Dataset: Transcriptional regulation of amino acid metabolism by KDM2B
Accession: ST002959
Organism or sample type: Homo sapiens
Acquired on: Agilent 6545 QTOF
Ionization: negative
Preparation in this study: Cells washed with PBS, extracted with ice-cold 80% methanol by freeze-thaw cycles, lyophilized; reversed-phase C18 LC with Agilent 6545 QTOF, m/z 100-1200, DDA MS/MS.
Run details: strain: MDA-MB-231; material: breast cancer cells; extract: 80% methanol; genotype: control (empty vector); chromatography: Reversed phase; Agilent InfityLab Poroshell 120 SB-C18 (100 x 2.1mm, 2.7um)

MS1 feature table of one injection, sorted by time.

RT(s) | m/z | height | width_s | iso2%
451 | 277.1555 | 2.0e5 | 5 | -
451 | 435.2252 | 9.8e4 | 4 | -
452 | 254.0217 | 1.7e5 | 5 | -
452 | 187.0603 | 5.5e4 | 9 | -
453 | 207.0288 | 6.0e4 | 154 | -
453 | 273.0979 | 2.0e5 | 22 | -
454 | 334.1767 | 1.1e5 | 4 | -
454 | 394.1984 | 5.9e4 | 4 | -
457 | 780.8519 | 9.9e4 | 4 | -
457 | 265.0324 | 6.5e4 | 62 | -
458 | 588.2882 | 8.0e4 | 4 | -
458 | 247.0278 | 7.0e4 | 85 | -
458 | 257.1031 | 5.3e4 | 15 | -
459 | 392.1830 | 4.6e5 | 4 | 3
459 | 481.2120 | 2.1e5 | 4 | -
460 | 210.9989 | 9.2e4 | 243 | -
460 | 351.1015 | 7.0e4 | 4 | -
460 | 192.0656 | 9.3e4 | 5 | -
460 | 171.0652 | 5.5e4 | 9 | -
461 | 231.0872 | 9.0e4 | 10 | -
461 | 119.0316 | 7.6e4 | 80 | -
462 | 127.0752 | 5.5e4 | 7 | -
462 | 235.0409 | 4.9e4 | 10 | -
463 | 373.2098 | 1.5e5 | 4 | -
463 | 586.2526 | 1.4e5 | 4 | -
463 | 145.0495 | 8.9e4 | 6 | -
463 | 364.1877 | 7.7e4 | 4 | -
463 | 133.0108 | 5.7e4 | 16 | -
463 | 973.5409 | 5.7e4 | 5 | -
463 | 267.0096 | 5.0e4 | 169 | -
463 | 950.5362 | 6.1e4 | 4 | -
464 | 522.2401 | 1.6e5 | 5 | -
465 | 369.0680 | 4.1e5 | 5 | 32
465 | 355.0740 | 1.1e5 | 5 | -
465 | 667.1916 | 5.3e4 | 4 | -
466 | 433.0160 | 1.7e5 | 5 | 21
466 | 379.0965 | 7.1e4 | 4 | -
466 | 401.0794 | 4.8e4 | 5 | -
466 | 441.2268 | 4.0e5 | 5 | 33
466 | 874.8818 | 1.8e5 | 5 | -
466 | 451.2558 | 1.4e5 | 5 | -
466 | 275.0573 | 8.1e4 | 61 | -
466 | 473.2373 | 7.5e4 | 4 | -
466 | 739.3487 | 7.2e4 | 3 | -
466 | 551.1807 | 5.4e4 | 3 | -
467 | 172.0970 | 1.6e5 | 5 | -
467 | 170.9862 | 5.0e4 | 6 | -
467 | 558.2319 | 4.7e4 | 3 | -
467 | 277.0500 | 8.4e4 | 54 | -
468 | 207.0114 | 1.1e5 | 5 | -
468 | 179.0340 | 5.2e4 | 7 | -
468 | 285.0003 | 6.7e4 | 164 | -
468 | 371.2295 | 6.1e4 | 4 | -
469 | 301.1288 | 4.8e4 | 98 | -
470 | 275.1037 | 3.3e5 | 4 | -
470 | 279.0658 | 2.4e5 | 5 | -
470 | 147.0440 | 2.2e5 | 5 | -
470 | 199.8041 | 1.8e5 | 27 | -
470 | 264.9804 | 1.3e5 | 4 | -
470 | 144.9907 | 9.1e4 | 9 | -
470 | 322.0764 | 6.6e4 | 5 | -
470 | 328.2241 | 5.3e4 | 4 | -
470 | 179.8407 | 5.0e4 | 90 | -
471 | 119.0487 | 1.1e5 | 3 | -
471 | 323.0724 | 7.4e4 | 6 | -
471 | 329.1610 | 6.5e4 | 9 | -
472 | 221.9025 | 3.3e5 | 62 | -
472 | 313.1325 | 1.6e5 | 5 | 37
472 | 345.1428 | 5.1e4 | 3 | -
473 | 962.9069 | 7.4e4 | 4 | -
473 | 377.0808 | 5.0e4 | 4 | -
474 | 209.0034 | 9.8e4 | 98 | -
474 | 488.2265 | 6.6e4 | 5 | -
475 | 801.3800 | 8.2e4 | 4 | -
477 | 911.4840 | 7.2e4 | 4 | 15
477 | 207.0290 | 5.4e4 | 24 | -
478 | 229.1075 | 1.1e5 | 21 | -
479 | 392.1653 | 4.3e5 | 4 | 4
479 | 186.1126 | 2.6e5 | 5 | -
479 | 295.0754 | 5.7e4 | 4 | -
479 | 428.1412 | 4.9e4 | 4 | 32
480 | 229.8815 | 9.4e4 | 93 | -
481 | 380.1647 | 8.0e4 | 4 | -
481 | 333.1190 | 9.4e4 | 6 | -
481 | 542.7363 | 5.6e4 | 4 | -
482 | 354.9753 | 5.4e4 | 4 | -
483 | 686.2833 | 3.0e5 | 5 | 9
483 | 846.3709 | 1.5e5 | 4 | -
486 | 234.0452 | 5.4e4 | 9 | -
487 | 236.0926 | 3.6e5 | 4 | -
487 | 597.3302 | 1.4e5 | 4 | -
487 | 167.8830 | 9.6e4 | 266 | -
487 | 179.0341 | 8.7e4 | 13 | -
487 | 206.0815 | 7.3e4 | 4 | -
489 | 228.8850 | 5.2e4 | 32 | -
490 | 527.2137 | 1.8e5 | 4 | 7
490 | 479.1982 | 6.9e4 | 4 | -
491 | 473.2251 | 2.6e5 | 4 | 5
491 | 449.2410 | 2.4e5 | 4 | -
491 | 247.1181 | 1.5e5 | 10 | -
491 | 223.0192 | 1.1e5 | 88 | -
491 | 230.8820 | 5.3e4 | 112 | -
492 | 805.8353 | 6.6e4 | 5 | -
493 | 346.1805 | 9.4e4 | 4 | -
493 | 271.1186 | 5.2e4 | 122 | -
495 | 213.8705 | 2.4e5 | 266 | -
495 | 311.1402 | 1.6e5 | 4 | -
495 | 199.0968 | 1.3e5 | 19 | -
495 | 171.0652 | 5.3e4 | 20 | -
496 | 362.2082 | 1.3e5 | 4 | -
496 | 323.0708 | 5.2e4 | 24 | -
496 | 202.0375 | 5.0e4 | 31 | -
496 | 164.0343 | 6.9e4 | 5 | -
496 | 257.0055 | 5.8e4 | 29 | -
497 | 196.0245 | 5.0e4 | 5 | -
498 | 231.0497 | 9.2e4 | 48 | -
498 | 169.8803 | 6.5e4 | 139 | -
499 | 223.0244 | 3.2e5 | 4 | -
499 | 165.0179 | 1.3e5 | 5 | -
500 | 144.0443 | 1.5e5 | 4 | -
503 | 179.0135 | 5.4e4 | 60 | -
504 | 682.7712 | 3.6e5 | 4 | -
504 | 342.2395 | 5.1e4 | 4 | -
505 | 273.1342 | 1.0e5 | 27 | -
506 | 371.0600 | 7.8e4 | 6 | -
506 | 257.1032 | 1.5e5 | 13 | -
509 | 776.8111 | 1.3e5 | 5 | -
510 | 103.9187 | 1.0e5 | 53 | -
510 | 393.1909 | 4.9e4 | 5 | -
510 | 357.2143 | 4.4e5 | 5 | -
510 | 458.1066 | 1.3e5 | 5 | 9
511 | 118.8983 | 6.5e4 | 151 | -
514 | 271.0008 | 5.2e4 | 22 | -
514 | 469.2662 | 2.1e5 | 4 | 6
515 | 221.9026 | 3.9e5 | 9 | -
515 | 164.8349 | 2.5e5 | 185 | -
515 | 170.8696 | 1.5e5 | 264 | -
515 | 143.0700 | 8.3e4 | 9 | -
515 | 527.2508 | 5.8e4 | 4 | -
515 | 392.1829 | 5.6e4 | 4 | -
516 | 573.1152 | 6.5e4 | 4 | -
516 | 158.8458 | 5.5e4 | 144 | -
516 | 157.0859 | 5.1e4 | 6 | -
517 | 211.8732 | 3.6e5 | 259 | -
517 | 359.1708 | 5.7e4 | 12 | -
518 | 348.1931 | 2.0e5 | 5 | -
518 | 223.0192 | 1.4e5 | 116 | -
518 | 127.0751 | 2.0e5 | 4 | -
518 | 358.1978 | 5.2e4 | 4 | -
519 | 270.9913 | 5.1e4 | 2 | -
519 | 188.9322 | 2.6e5 | 470 | -
519 | 342.2394 | 1.7e5 | 4 | -
519 | 231.0497 | 9.2e4 | 4 | -
519 | 792.8791 | 7.0e4 | 4 | -
520 | 103.9187 | 1.1e5 | 22 | -
520 | 201.0219 | 6.0e4 | 5 | -
521 | 314.2085 | 6.9e4 | 4 | -
521 | 407.2060 | 6.7e4 | 5 | 33
522 | 136.9084 | 2.8e5 | 464 | -
522 | 355.0645 | 2.3e5 | 5 | -
522 | 126.8797 | 8.7e4 | 289 | -
522 | 338.8590 | 5.8e4 | 158 | -
523 | 177.9118 | 6.6e4 | 193 | -
523 | 658.7844 | 5.5e4 | 4 | -
523 | 759.1789 | 2.8e5 | 5 | 15
523 | 267.0510 | 2.0e5 | 4 | -
523 | 379.0861 | 1.6e5 | 5 | -
523 | 128.8767 | 6.4e4 | 20 | -
523 | 333.0177 | 5.9e4 | 31 | -
523 | 269.0052 | 5.7e4 | 148 | -
523 | 308.8642 | 5.1e4 | 91 | -
524 | 182.8956 | 2.2e5 | 459 | -
524 | 144.9420 | 1.1e5 | 60 | -
524 | 497.2413 | 6.3e4 | 4 | -
526 | 244.9848 | 1.8e5 | 132 | -
526 | 223.8992 | 1.3e5 | 222 | -
526 | 168.0291 | 1.0e5 | 4 | -
526 | 191.0339 | 5.2e4 | 7 | -
526 | 347.1343 | 2.4e5 | 5 | -
526 | 257.1032 | 1.5e5 | 13 | -
527 | 986.9639 | 6.2e4 | 5 | -
528 | 138.9057 | 9.3e4 | 463 | -
528 | 307.8562 | 7.8e4 | 140 | -
529 | 364.1877 | 2.0e5 | 5 | -
529 | 336.8582 | 1.1e5 | 109 | -
529 | 267.0103 | 5.2e4 | 5 | -
530 | 224.9178 | 1.7e5 | 43 | -
530 | 173.0447 | 8.1e4 | 6 | -
533 | 202.0375 | 5.5e4 | 139 | -
533 | 566.3086 | 9.6e4 | 5 | -
534 | 266.9599 | 8.0e4 | 4 | -
534 | 721.2948 | 6.9e4 | 4 | -
534 | 122.0315 | 5.6e4 | 10 | -
535 | 374.2120 | 1.7e5 | 4 | -
536 | 144.9420 | 9.6e4 | 12 | -
536 | 458.1066 | 1.9e5 | 4 | 7
537 | 137.0232 | 2.2e5 | 7 | -
537 | 229.1075 | 1.5e5 | 8 | -
537 | 160.9753 | 5.7e4 | 10 | -
538 | 269.1032 | 5.5e4 | 4 | -
539 | 256.1553 | 6.6e4 | 4 | -
539 | 946.4696 | 4.9e4 | 4 | -
540 | 642.7851 | 2.8e5 | 4 | -
540 | 549.2428 | 5.6e4 | 5 | -
541 | 662.3310 | 5.7e4 | 5 | -
541 | 379.0964 | 8.4e4 | 6 | -
541 | 479.1970 | 8.3e4 | 5 | -
544 | 534.2940 | 6.8e4 | 4 | -
545 | 315.1444 | 9.6e4 | 16 | -
545 | 712.3115 | 2.4e5 | 5 | -
545 | 245.1030 | 6.4e4 | 28 | -
545 | 283.0211 | 5.3e4 | 98 | -
546 | 573.1153 | 1.0e5 | 5 | 14
547 | 307.0417 | 2.9e5 | 93 | -
547 | 697.3418 | 1.7e5 | 4 | -
547 | 342.2401 | 1.4e5 | 5 | -
548 | 247.0010 | 3.4e5 | 88 | -
548 | 478.2446 | 1.1e5 | 5 | 30
548 | 103.9187 | 9.9e4 | 33 | -
549 | 560.2348 | 1.9e5 | 4 | -
549 | 231.0872 | 1.3e5 | 4 | -
549 | 1078.0470 | 7.4e4 | 5 | -
550 | 160.9753 | 5.7e4 | 7 | -
550 | 144.9907 | 9.8e4 | 19 | -
551 | 293.0065 | 1.2e5 | 133 | -
551 | 289.1288 | 5.4e4 | 6 | -
552 | 144.0653 | 2.9e5 | 5 | -
552 | 303.0072 | 5.1e4 | 7 | -
553 | 513.1544 | 1.3e5 | 6 | -
553 | 161.0445 | 5.8e4 | 14 | -
553 | 286.9957 | 1.0e5 | 104 | -
553 | 351.0083 | 8.7e4 | 32 | -
555 | 173.0809 | 1.4e5 | 27 | -
555 | 601.2999 | 6.9e4 | 5 | -
556 | 779.4311 | 6.4e4 | 5 | -
556 | 256.1551 | 5.6e4 | 6 | -
557 | 302.9912 | 4.9e4 | 3 | -
557 | 1116.0499 | 6.4e4 | 3 | -
557 | 259.1184 | 5.9e4 | 18 | -
559 | 179.0341 | 5.4e4 | 6 | -
561 | 213.0143 | 2.5e5 | 2 | -
561 | 276.9914 | 3.5e5 | 155 | -
562 | 513.1544 | 1.5e5 | 6 | -
563 | 364.1877 | 4.4e5 | 5 | 2
563 | 258.1711 | 6.7e4 | 5 | -
564 | 249.0205 | 2.5e5 | 233 | -
564 | 144.9419 | 9.1e4 | 8 | -
564 | 754.8526 | 8.1e4 | 5 | -
564 | 479.1610 | 6.6e4 | 4 | -
564 | 453.0426 | 5.5e4 | 6 | -
564 | 297.1344 | 4.9e4 | 5 | -
565 | 281.0453 | 5.1e4 | 17 | -
565 | 191.0339 | 6.1e4 | 2 | -
565 | 267.0101 | 4.9e4 | 45 | -
566 | 212.9784 | 2.0e5 | 140 | -
566 | 160.9753 | 5.4e4 | 12 | -
566 | 790.4390 | 5.4e4 | 3 | -
567 | 176.9971 | 1.4e5 | 157 | -
568 | 200.1284 | 1.5e5 | 6 | -
568 | 315.1441 | 7.9e4 | 7 | -
568 | 273.1342 | 5.0e4 | 5 | -
568 | 609.2585 | 2.1e5 | 5 | -
569 | 1051.5305 | 1.8e5 | 4 | -
569 | 451.0264 | 2.5e5 | 6 | -
569 | 255.0259 | 1.4e5 | 138 | -
569 | 317.0065 | 7.8e4 | 211 | -
569 | 703.2124 | 5.5e4 | 3 | -
569 | 273.1246 | 5.4e4 | 3 | -
570 | 229.1339 | 4.3e5 | 5 | -
570 | 387.0790 | 2.1e5 | 5 | 35
570 | 373.0833 | 1.7e5 | 5 | -
570 | 231.0498 | 1.2e5 | 35 | -
570 | 440.9980 | 8.3e4 | 5 | -
570 | 419.0889 | 6.0e4 | 13 | -
572 | 343.0887 | 3.5e5 | 5 | 34
572 | 209.0034 | 1.5e5 | 107 | -
572 | 379.0965 | 1.2e5 | 7 | -
572 | 375.0992 | 1.2e5 | 5 | -
572 | 453.0431 | 1.0e5 | 5 | -
573 | 228.9896 | 2.2e5 | 114 | -
573 | 513.1544 | 9.6e4 | 7 | -
574 | 258.1711 | 7.3e4 | 4 | -
574 | 283.0010 | 5.9e4 | 17 | -
576 | 206.9880 | 8.7e4 | 110 | -
578 | 333.0179 | 1.1e5 | 53 | -
578 | 343.1400 | 5.4e4 | 6 | -
578 | 317.1238 | 4.8e4 | 7 | -
580 | 513.2483 | 5.8e4 | 4 | 42
581 | 866.3539 | 6.7e4 | 6 | -
582 | 243.1232 | 1.8e5 | 7 | -
582 | 257.1394 | 7.9e4 | 14 | -
583 | 241.0102 | 2.8e5 | 213 | -
583 | 891.4662 | 1.0e5 | 3 | -
583 | 103.9187 | 1.0e5 | 9 | -
583 | 914.4668 | 7.8e4 | 4 | -
583 | 371.0155 | 6.0e4 | 5 | -
584 | 511.1318 | 1.3e5 | 4 | -
586 | 701.3723 | 6.1e4 | 4 | -
586 | 408.1236 | 6.0e4 | 5 | -
588 | 324.9926 | 6.3e4 | 37 | -
588 | 885.8639 | 9.9e4 | 4 | -
588 | 256.1552 | 8.4e4 | 5 | -
588 | 801.8326 | 7.6e4 | 5 | -
588 | 334.9969 | 6.7e4 | 98 | -
588 | 269.0053 | 6.4e4 | 66 | -
590 | 144.9907 | 9.2e4 | 7 | -
590 | 191.0339 | 6.3e4 | 18 | -
591 | 672.2922 | 6.6e4 | 7 | -
591 | 229.1076 | 6.4e4 | 19 | -
591 | 403.1969 | 5.2e4 | 11 | -
591 | 299.0162 | 5.8e4 | 191 | -
593 | 145.0860 | 2.1e5 | 5 | -
594 | 231.1231 | 2.7e5 | 4 | -
594 | 213.1124 | 6.4e4 | 5 | -
594 | 237.0350 | 6.3e4 | 73 | -
596 | 766.4054 | 6.8e4 | 5 | -
596 | 285.0169 | 5.4e4 | 22 | -
597 | 209.0785 | 2.0e5 | 2 | -
597 | 287.0221 | 1.4e5 | 3 | -
597 | 125.0958 | 8.7e4 | 5 | -
597 | 331.0026 | 6.2e4 | 9 | -
598 | 336.1933 | 1.1e5 | 4 | -
598 | 371.0597 | 8.0e4 | 48 | -
598 | 289.0117 | 8.7e4 | 162 | -
598 | 361.1503 | 7.9e4 | 5 | -
598 | 656.4007 | 5.8e4 | 4 | -
599 | 215.0087 | 6.2e4 | 138 | -
600 | 379.1433 | 5.1e4 | 3 | -
600 | 159.0074 | 2.0e5 | 182 | -
600 | 355.0199 | 1.9e5 | 16 | -
600 | 92.9942 | 7.7e4 | 7 | -
601 | 237.0763 | 2.6e5 | 5 | -
601 | 825.9173 | 1.6e5 | 4 | -
602 | 245.1393 | 5.6e4 | 3 | -
603 | 286.9957 | 8.6e4 | 9 | -
604 | 257.0454 | 9.6e4 | 3 | -
604 | 93.0063 | 7.7e4 | 20 | -
604 | 605.3304 | 6.9e4 | 4 | -
604 | 466.1649 | 6.4e4 | 5 | -
604 | 724.1330 | 6.2e4 | 4 | -
604 | 483.0069 | 6.1e4 | 4 | -
604 | 451.0244 | 5.8e4 | 9 | -
604 | 387.0103 | 5.0e4 | 42 | -
604 | 421.0364 | 3.7e5 | 5 | 10
604 | 498.9785 | 2.6e5 | 5 | 27
604 | 375.0302 | 1.1e5 | 6 | -
604 | 191.0338 | 7.1e4 | 5 | -
604 | 488.9513 | 5.8e4 | 5 | -
605 | 411.0087 | 1.3e5 | 6 | -
605 | 434.0841 | 9.4e4 | 6 | -
605 | 162.9814 | 4.9e4 | 149 | -
606 | 331.0226 | 7.2e4 | 20 | -
607 | 171.1014 | 3.7e5 | 7 | -
607 | 808.1690 | 7.6e4 | 4 | -
607 | 201.0760 | 5.9e4 | 4 | -
608 | 92.9942 | 6.9e4 | 4 | -
608 | 508.0304 | 3.3e5 | 4 | 25
608 | 476.0924 | 2.6e5 | 4 | 9
608 | 255.0259 | 1.7e5 | 58 | -
608 | 390.2396 | 1.0e5 | 4 | -
608 | 203.1280 | 8.7e4 | 6 | -
608 | 334.9970 | 8.4e4 | 17 | -
608 | 544.0070 | 7.9e4 | 4 | 50
608 | 259.1182 | 7.7e4 | 5 | -
608 | 522.0995 | 5.7e4 | 4 | -
608 | 553.0292 | 5.2e4 | 4 | -
608 | 295.0206 | 4.8e4 | 18 | -
609 | 490.0885 | 3.4e5 | 4 | 46
609 | 901.4366 | 1.1e5 | 4 | -
609 | 301.0115 | 1.1e5 | 130 | -
609 | 376.1334 | 6.4e4 | 4 | -
609 | 269.0417 | 5.5e4 | 4 | -
612 | 479.1669 | 7.7e4 | 4 | -
612 | 279.0071 | 3.0e5 | 46 | -
612 | 93.0063 | 8.0e4 | 7 | -
613 | 194.0450 | 3.2e5 | 4 | -
614 | 243.1232 | 4.4e5 | 5 | -
614 | 461.1667 | 6.6e4 | 5 | -
614 | 243.0058 | 5.8e4 | 91 | -
615 | 257.1394 | 2.0e5 | 9 | -
615 | 253.0099 | 8.1e4 | 68 | -
615 | 245.1029 | 5.2e4 | 9 | -
617 | 949.4050 | 6.5e4 | 4 | 20
619 | 176.9970 | 1.4e5 | 26 | -
619 | 299.0160 | 5.5e4 | 21 | -
621 | 170.9862 | 7.3e4 | 177 | -
621 | 152.0342 | 5.1e4 | 6 | -
623 | 194.9235 | 1.6e5 | 515 | -
623 | 229.1075 | 7.2e4 | 5 | -
623 | 162.9814 | 4.9e4 | 8 | -
624 | 249.0320 | 2.8e5 | 4 | -
624 | 267.0903 | 1.5e5 | 4 | -
625 | 1172.5934 | 1.4e5 | 3 | -
625 | 676.8484 | 4.8e4 | 3 | -
625 | 454.1106 | 4.4e5 | 5 | 10
626 | 245.1029 | 2.5e5 | 6 | -
626 | 268.9851 | 1.1e5 | 34 | -
628 | 769.4250 | 2.0e5 | 5 | -
628 | 286.9958 | 8.7e4 | 15 | -
628 | 787.4122 | 7.8e4 | 5 | -
